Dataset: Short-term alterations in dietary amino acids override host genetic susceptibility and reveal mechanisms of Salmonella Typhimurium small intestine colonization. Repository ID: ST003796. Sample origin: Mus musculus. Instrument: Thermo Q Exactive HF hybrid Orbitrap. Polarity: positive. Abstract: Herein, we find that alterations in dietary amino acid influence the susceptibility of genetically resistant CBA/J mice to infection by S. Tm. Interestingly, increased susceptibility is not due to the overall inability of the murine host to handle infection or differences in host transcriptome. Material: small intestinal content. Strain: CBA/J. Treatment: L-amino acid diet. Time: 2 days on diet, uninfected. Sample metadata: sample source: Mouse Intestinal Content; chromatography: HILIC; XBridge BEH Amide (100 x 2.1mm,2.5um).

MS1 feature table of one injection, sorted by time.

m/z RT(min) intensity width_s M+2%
558.2592 2.48 6.6e5 7 -
468.3448 2.48 1.9e6 9 4
346.1971 2.48 8.0e5 7 -
482.2147 2.50 1.1e6 7 -
528.2802 2.50 5.6e5 8 -
454.2927 2.50 3.8e6 14 -
810.6004 2.50 1.2e6 18 -
527.2599 2.50 6.3e5 7 -
205.0642 2.51 3.5e6 2 -
420.1797 2.51 5.9e5 4 -
760.5851 2.51 1.6e6 14 12
245.0954 2.51 1.1e6 18 -
151.0754 2.52 1.2e6 2 -
317.1893 2.53 1.8e6 12 -
358.2699 2.53 7.8e5 8 -
205.0643 2.53 2.6e6 4 -
176.0741 2.53 2.2e6 2 -
176.0741 2.55 4.0e6 1 -
92.0372 2.55 8.0e5 9 -
503.3148 2.57 3.3e6 16 -
399.2238 2.57 8.2e5 13 -
74.0964 2.59 3.3e6 10 -
504.3183 2.59 9.3e5 14 -
74.0964 2.62 3.5e6 3 -
178.0698 2.64 5.5e5 9 -
177.0774 2.66 8.8e5 9 6
74.0964 2.67 3.5e6 2 -
925.5198 2.68 1.5e6 8 15
761.3026 2.68 5.8e5 12 -
942.5464 2.69 7.2e5 7 -
205.0643 2.69 1.1e6 2 -
276.1264 2.70 6.4e5 10 -
786.6004 2.71 3.2e6 30 12
204.1232 2.71 6.0e5 7 -
583.3449 2.71 6.0e5 10 -
205.0642 2.71 1.1e6 2 -
74.0964 2.73 3.8e6 4 -
136.0618 2.73 3.4e6 1 -
306.2022 2.73 8.0e5 5 -
132.1019 2.74 8.5e5 6 -
536.2651 2.74 7.5e5 12 -
283.1263 2.74 6.1e5 5 -
205.0642 2.75 8.3e5 1 -
466.3163 2.76 6.3e5 9 -
512.2465 2.76 9.1e5 5 -
205.0642 2.77 6.0e5 2 -
102.1278 2.77 5.9e5 2 -
247.1733 2.78 6.4e5 10 -
102.1278 2.80 6.9e5 4 -
132.0655 2.81 6.8e5 6 -
491.1886 2.83 8.7e5 11 -
720.3083 2.84 9.0e5 7 -
253.1066 2.84 1.5e6 11 -
373.2080 2.84 1.0e6 6 -
252.1168 2.86 6.3e5 9 -
252.1012 2.87 7.1e5 8 -
134.1175 2.92 4.1e6 2 -
116.0705 2.93 5.5e5 15 -
102.1278 2.94 6.6e5 11 -
302.1960 2.96 1.6e6 7 -
344.2542 2.99 1.4e6 18 -
134.1175 3.00 3.6e6 3 -
533.3465 3.00 6.2e5 5 -
504.2070 3.00 5.4e5 7 -
533.3490 3.00 1.5e6 5 -
533.2941 3.03 6.3e5 6 -
83.0608 3.03 7.3e5 9 -
533.3491 3.03 1.8e6 2 -
429.3070 3.04 6.4e5 14 -
533.3494 3.05 2.1e6 3 -
533.3064 3.06 2.4e6 18 -
137.0458 3.06 8.0e5 1 -
137.0458 3.08 4.1e6 1 -
560.3347 3.08 6.5e5 18 -
516.2807 3.08 6.5e5 4 -
126.0219 3.09 1.5e6 10 -
537.3273 3.09 6.5e5 19 -
417.2340 3.09 6.4e5 6 -
159.1169 3.09 5.3e5 16 -
533.3014 3.09 1.9e6 18 -
405.1801 3.09 6.7e5 5 -
519.2980 3.10 8.4e5 20 -
74.0964 3.10 1.8e6 2 -
1048.6166 3.10 3.4e6 16 -
536.3343 3.10 1.7e6 19 -
500.2840 3.10 1.5e6 18 -
497.3044 3.10 1.2e6 18 -
516.3180 3.10 5.7e5 5 -
482.2841 3.12 2.1e6 36 -
533.3493 3.12 1.7e6 2 -
463.2705 3.12 1.5e6 18 -
782.4577 3.12 1.3e6 12 -
773.9442 3.12 6.9e5 7 -
74.0964 3.12 1.7e6 1 -
536.4582 3.13 5.9e5 19 -
133.5799 3.13 5.4e5 20 -
279.1702 3.13 2.5e6 3 -
138.0491 3.13 1.6e6 2 -
1030.5778 3.14 1.6e6 17 -
1032.0913 3.14 9.8e5 7 -
